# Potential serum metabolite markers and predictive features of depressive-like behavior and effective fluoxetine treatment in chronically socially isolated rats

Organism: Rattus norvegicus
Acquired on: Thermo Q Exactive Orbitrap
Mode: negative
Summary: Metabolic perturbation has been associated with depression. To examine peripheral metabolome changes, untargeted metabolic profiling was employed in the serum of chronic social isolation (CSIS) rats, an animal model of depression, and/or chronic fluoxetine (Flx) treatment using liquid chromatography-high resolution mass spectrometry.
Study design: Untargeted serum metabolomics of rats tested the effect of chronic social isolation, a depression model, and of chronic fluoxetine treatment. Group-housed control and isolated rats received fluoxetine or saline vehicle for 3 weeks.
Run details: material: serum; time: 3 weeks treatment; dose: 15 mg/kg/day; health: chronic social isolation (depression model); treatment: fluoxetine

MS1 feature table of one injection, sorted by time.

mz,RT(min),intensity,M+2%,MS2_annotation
291.0663,1.07,6.1e5,-,
185.1191,1.24,2.2e6,-,
201.0565,1.24,1.4e6,-,
181.0879,1.24,8.2e5,-,
61.9883,1.30,2.3e6,-,
240.9793,1.35,7.0e7,4,
437.2907,1.35,1.6e6,-,
187.0984,1.35,1.3e6,-,
229.1448,1.35,9.5e5,-,
391.2854,1.35,7.7e5,-,
129.0571,1.41,8.9e7,-,
117.0571,1.41,1.4e7,-,
158.0832,1.41,5.9e6,-,
165.0566,1.41,5.7e6,-,
145.0518,1.41,5.5e6,-,
129.0207,1.46,2.1e6,-,
161.0465,1.46,1.8e6,-,
337.2054,1.46,9.3e5,-,
230.9972,1.52,3.7e8,-,
151.0411,1.52,5.9e7,-,
178.0518,1.52,4.2e7,-,
144.0677,1.52,1.7e6,-,
453.2856,1.52,1.3e6,-,
159.0672,1.52,1.2e6,-,
91.0043,1.52,6.1e5,-,
89.0251,1.57,1.2e9,1,
201.0234,1.57,1.7e8,-,
153.0204,1.57,6.0e7,-,
112.9870,1.57,2.1e7,-,
187.0426,1.57,3.0e6,-,
167.0358,1.57,2.0e6,-,
220.0653,1.57,1.2e6,-,
71.0139,1.57,1.1e6,-,
217.0721,1.57,8.8e5,-,
135.0311,1.57,7.0e5,-,
89.0250,1.62,6.4e8,1,
90.0283,1.62,2.3e7,-,
131.0361,1.62,1.9e7,-,
239.9974,1.62,9.2e6,-,
115.0413,1.62,9.2e6,-,
87.0094,1.62,3.0e6,-,
175.0619,1.62,1.9e6,-,
147.0674,1.62,1.9e6,-,
160.0413,1.62,1.4e6,-,
203.0567,1.62,1.2e6,-,
116.9084,1.62,8.9e5,-,
118.9053,1.62,7.7e5,-,
295.1296,1.62,6.2e5,-,
89.0022,1.67,8.3e5,-,
204.0670,1.73,1.8e6,-,
160.0624,1.73,6.5e5,-,
89.0250,1.78,3.2e8,-,
218.1038,1.78,2.5e7,-,
129.0206,1.78,1.6e6,-,
204.9816,1.78,9.2e5,-,C6H5O6S-
134.0551,1.78,8.1e5,-,
333.0075,1.84,2.8e6,4,C15H9O7S-
188.0936,1.84,9.5e5,-,
250.1119,1.84,6.7e5,-,
337.0387,1.84,6.0e5,-,
321.0437,1.89,5.3e6,4,
231.0778,1.89,3.1e6,-,
61.9882,1.89,1.4e6,-,
161.0466,1.89,8.3e5,-,
241.0832,1.95,9.0e5,-,
160.0413,1.95,6.0e5,-,
117.0207,2.05,1.3e8,1,
73.0296,2.05,4.4e7,-,
235.0462,2.05,3.2e6,-,
90.0283,2.11,5.1e6,-,
75.0089,2.16,1.1e6,-,
129.0570,2.27,1.1e6,-,
75.0090,2.27,7.2e5,-,
161.0466,2.32,3.5e6,5,C6H9O5-
178.8813,2.32,6.8e5,37,
91.0294,2.32,6.6e5,-,
211.0288,2.38,5.6e6,4,
242.9969,2.38,2.4e6,-,C9H7O6S-
181.0516,2.43,5.2e6,-,
222.0810,2.43,3.5e6,-,
217.0180,2.43,1.1e6,-,
217.0528,2.43,8.2e5,-,
188.0031,2.49,3.9e6,-,
90.0284,2.49,3.3e6,-,
91.0293,2.49,6.6e5,-,
160.0626,2.55,1.7e6,-,
253.0177,2.55,1.6e6,4,C11H9O5S-
210.0236,2.60,8.5e5,-,
607.4216,2.66,1.2e6,8,
273.0727,2.66,9.7e5,-,
233.0128,2.66,9.2e5,-,
256.0651,2.66,8.9e5,-,
263.0440,2.66,7.8e5,-,
227.0679,2.66,6.4e5,-,
87.0094,2.71,1.6e7,-,
579.3903,2.71,3.2e6,8,C33H55O8-
90.0284,2.71,2.9e6,-,
115.0050,2.71,1.6e6,-,
204.9817,2.71,7.1e5,-,C6H5O6S-
61.9883,2.77,2.7e6,-,
165.0236,2.77,1.2e6,5,
217.0180,2.77,7.8e5,-,C8H9O5S-
242.0132,2.77,7.7e5,-,
137.0368,2.77,7.3e5,-,
337.0541,2.82,2.9e6,-,
551.3588,2.82,1.2e6,-,
273.0075,2.93,1.4e7,4,
226.0185,2.93,8.0e6,4,
242.9969,2.93,4.9e6,4,
182.0468,2.93,3.8e6,-,
193.0511,2.93,1.2e6,-,
138.0572,2.93,8.9e5,-,
119.0515,2.93,7.4e5,-,
103.0411,2.93,6.9e5,-,
128.0366,2.99,3.2e7,1,
239.9975,2.99,3.5e6,4,C9H6NO5S-
215.1044,2.99,1.5e6,-,C9H16N2O4 [M-H]-
257.0781,2.99,1.2e6,-,
258.0080,2.99,1.2e6,-,
161.0466,2.99,1.1e6,38,C6H9O5-
160.0414,2.99,1.1e6,-,
268.9972,2.99,9.0e5,-,
514.0115,2.99,8.4e5,-,
134.0504,2.99,7.9e5,-,
315.0479,3.04,8.0e5,-,
160.0448,3.04,7.6e5,-,
242.0132,3.15,2.1e6,1,
245.0126,3.20,8.6e6,4,
110.9771,3.25,2.1e6,-,
206.0463,3.25,1.3e6,-,
217.0528,3.25,9.4e5,-,
87.0096,3.31,4.0e6,-,
126.9063,3.41,4.4e7,-,
242.9969,3.41,4.7e6,-,
226.0184,3.47,3.3e7,4,
128.0366,3.47,1.8e7,-,
246.9918,3.47,1.6e7,4,
261.0073,3.47,1.5e7,5,
297.0978,3.47,8.3e6,2,
333.0073,3.47,2.2e6,-,
323.0593,3.47,1.9e6,-,
73.0296,3.47,1.6e6,-,
161.0465,3.47,1.5e6,-,C6H9O5-
229.0390,3.47,1.4e6,-,
103.0411,3.47,1.1e6,-,
171.0421,3.47,8.6e5,-,
498.2890,3.47,8.4e5,-,
621.4008,3.47,8.0e5,-,
496.2738,3.47,7.8e5,-,
103.0047,3.47,7.2e5,-,
230.9974,3.47,7.0e5,-,
89.0250,3.52,1.3e8,1,
119.0363,3.52,7.5e7,1,
87.0093,3.52,5.6e7,-,
61.9882,3.52,9.0e6,-,
90.0284,3.52,4.4e6,9,
172.9922,3.52,4.0e6,5,
167.0358,3.52,3.1e6,-,
216.9730,3.52,2.5e6,-,
115.0050,3.52,2.3e6,-,
133.0518,3.52,1.6e6,-,
216.9677,3.52,1.3e6,-,
115.0414,3.52,1.1e6,-,
126.9372,3.52,8.7e5,-,
160.0447,3.52,7.9e5,-,
96.9610,3.52,7.6e5,-,
181.0515,3.52,7.5e5,-,
147.0310,3.52,7.1e5,-,
122.9771,3.52,6.7e5,-,
216.8978,3.52,6.4e5,-,
225.0883,3.52,6.0e5,-,
216.9817,3.57,5.7e8,4,
189.0413,3.57,4.1e7,2,
194.0465,3.57,3.4e7,1,C9H8NO4-
137.0255,3.57,3.2e7,1,
242.0132,3.57,1.3e7,3,
275.0230,3.57,8.1e6,4,Dihydro-ferulic acid sulfate; C10H12O7S [M-H]-
93.0353,3.57,1.9e6,-,C6H5O-
150.0571,3.57,1.1e6,-,
129.0207,3.57,9.2e5,-,
389.0991,3.57,8.1e5,-,
174.0177,3.57,7.8e5,-,
273.0074,3.57,7.0e5,-,
100.0050,3.57,6.5e5,-,
61.9882,3.74,3.2e6,-,
185.0230,3.79,6.6e5,-,
146.0471,3.84,3.3e6,1,
188.0573,3.90,3.2e6,1,
61.9883,3.95,1.5e7,2,
187.0428,3.95,2.8e6,-,
265.0677,3.95,7.0e5,-,
186.0463,3.95,6.5e5,25,
89.0250,4.01,5.4e7,-,
247.0632,4.01,1.3e6,2,
217.0529,4.01,1.3e6,1,
147.0311,4.01,1.3e6,1,C5H7O5-
88.0410,4.01,8.7e5,-,
131.0474,4.01,8.1e5,-,
194.0426,4.01,7.4e5,-,
146.9671,4.01,7.2e5,-,
